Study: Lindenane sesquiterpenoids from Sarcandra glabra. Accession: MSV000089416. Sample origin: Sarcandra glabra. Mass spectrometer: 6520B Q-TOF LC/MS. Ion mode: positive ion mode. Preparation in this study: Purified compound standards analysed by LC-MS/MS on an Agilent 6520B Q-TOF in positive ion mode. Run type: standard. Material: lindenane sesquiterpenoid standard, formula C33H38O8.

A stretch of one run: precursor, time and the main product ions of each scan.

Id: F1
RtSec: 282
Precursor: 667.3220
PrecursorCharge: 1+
moz: [667.3226, 60.0623, 59.0615]
intensity: [75, 4, 100]

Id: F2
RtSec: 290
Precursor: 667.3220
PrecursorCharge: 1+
moz: [667.3182, 60.0616, 59.0615]
intensity: [92, 6, 100]

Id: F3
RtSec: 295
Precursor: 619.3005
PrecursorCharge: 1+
moz: [619.3005, 60.0656, 59.0610]
intensity: [27, 2, 100]

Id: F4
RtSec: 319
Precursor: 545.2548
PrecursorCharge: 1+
moz: [515.2329, 514.2303, 513.2274, 486.2325, 485.2303, 467.2185, 457.2082, 453.2086, 425.2173, 301.1415, 289.1445, 229.1212, 227.1043, 226.0941, 225.0905, 212.0820, 211.1036, 211.0757, 198.0993, 197.0957, 183.1007, 169.1002]
intensity: [6, 26, 77, 9, 29, 4, 4, 3, 7, 6, 5, 18, 5, 16, 100, 4, 3, 5, 5, 33, 4, 10]

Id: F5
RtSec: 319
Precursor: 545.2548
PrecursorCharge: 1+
moz: [513.2260, 486.2354, 485.2344, 301.1438, 229.1218, 227.1035, 226.0934, 225.0911, 212.0848, 211.1067, 211.0732, 198.0990, 197.0956, 183.1124, 183.0791, 182.0715, 179.0845, 170.1053, 169.1006, 155.0847, 154.0778, 141.0694]
intensity: [10, 5, 16, 5, 14, 6, 17, 100, 5, 5, 5, 10, 62, 7, 7, 5, 6, 5, 31, 7, 15, 5]

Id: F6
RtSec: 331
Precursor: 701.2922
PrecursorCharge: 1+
moz: [701.2900, 685.4882, 669.0776, 641.1728, 615.1429, 527.0818, 527.0044, 524.8536, 503.2773, 430.9308, 429.2966, 429.2195, 428.3375, 428.1752, 427.4944, 427.3543, 427.3112, 427.1708, 297.1245, 296.1684, 158.9603, 59.0614]
intensity: [100, 2, 2, 2, 2, 1, 2, 2, 2, 2, 1, 5, 2, 16, 2, 3, 2, 66, 2, 2, 5, 2]

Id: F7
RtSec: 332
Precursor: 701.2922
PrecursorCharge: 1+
moz: [429.1725, 428.1713, 427.3919, 427.1701, 297.1030, 133.0836, 89.0611]
intensity: [4, 21, 2, 100, 5, 4, 15]

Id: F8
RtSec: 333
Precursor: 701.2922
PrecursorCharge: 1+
moz: [531.9427, 499.0378, 483.1489, 466.7670, 429.2902, 394.1794, 339.1868, 251.1417, 228.1783, 228.1478, 184.1294, 137.1065, 126.0856, 110.0757, 97.0864, 91.0534, 89.0581, 82.9514, 68.0497, 59.0901, 59.0639, 54.0773]
intensity: [18, 19, 19, 20, 19, 18, 19, 25, 21, 52, 21, 25, 23, 18, 62, 61, 85, 45, 100, 18, 40, 20]

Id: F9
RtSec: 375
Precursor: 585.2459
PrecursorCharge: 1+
moz: [585.2429, 314.1624, 312.1204, 311.1757, 311.1185, 307.1389, 298.1127, 297.2706, 297.2005, 297.1107, 282.0851, 237.1118, 211.0691, 210.2540, 210.1579, 210.0641, 209.0642, 195.0330, 179.0066, 89.0572, 59.0625, 57.0323]
intensity: [12, 4, 3, 3, 17, 4, 18, 3, 8, 90, 33, 4, 27, 3, 7, 100, 4, 9, 3, 7, 7, 3]

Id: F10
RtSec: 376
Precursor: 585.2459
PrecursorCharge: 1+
moz: [563.8558, 515.0533, 506.4094, 488.4206, 336.9121, 301.1291, 283.1287, 283.0963, 257.1366, 236.1430, 223.0723, 169.1037, 142.1771, 133.0592, 131.8493, 126.1096, 78.0416, 77.0086, 67.0611, 64.9998, 64.9740, 59.0617]
intensity: [14, 15, 23, 13, 15, 18, 35, 47, 43, 14, 13, 17, 13, 28, 13, 13, 62, 13, 25, 14, 40, 100]

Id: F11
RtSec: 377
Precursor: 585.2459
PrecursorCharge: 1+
moz: [585.2438, 311.1209, 298.2167, 298.1142, 297.3029, 297.2608, 297.1082, 59.0611]
intensity: [100, 6, 1, 7, 1, 2, 45, 2]

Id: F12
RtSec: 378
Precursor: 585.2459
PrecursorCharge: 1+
moz: [585.2540, 553.2214, 311.1192, 298.1114, 297.7381, 297.2452, 297.1091, 282.1549, 282.0888, 272.1386, 238.2565, 222.0435, 211.0757, 210.1809, 210.0641, 195.0856, 169.1161, 128.1006, 97.0752, 89.0589, 84.0552, 59.0577]
intensity: [5, 4, 10, 18, 4, 7, 100, 4, 28, 4, 4, 4, 21, 4, 69, 5, 4, 6, 5, 9, 6, 9]
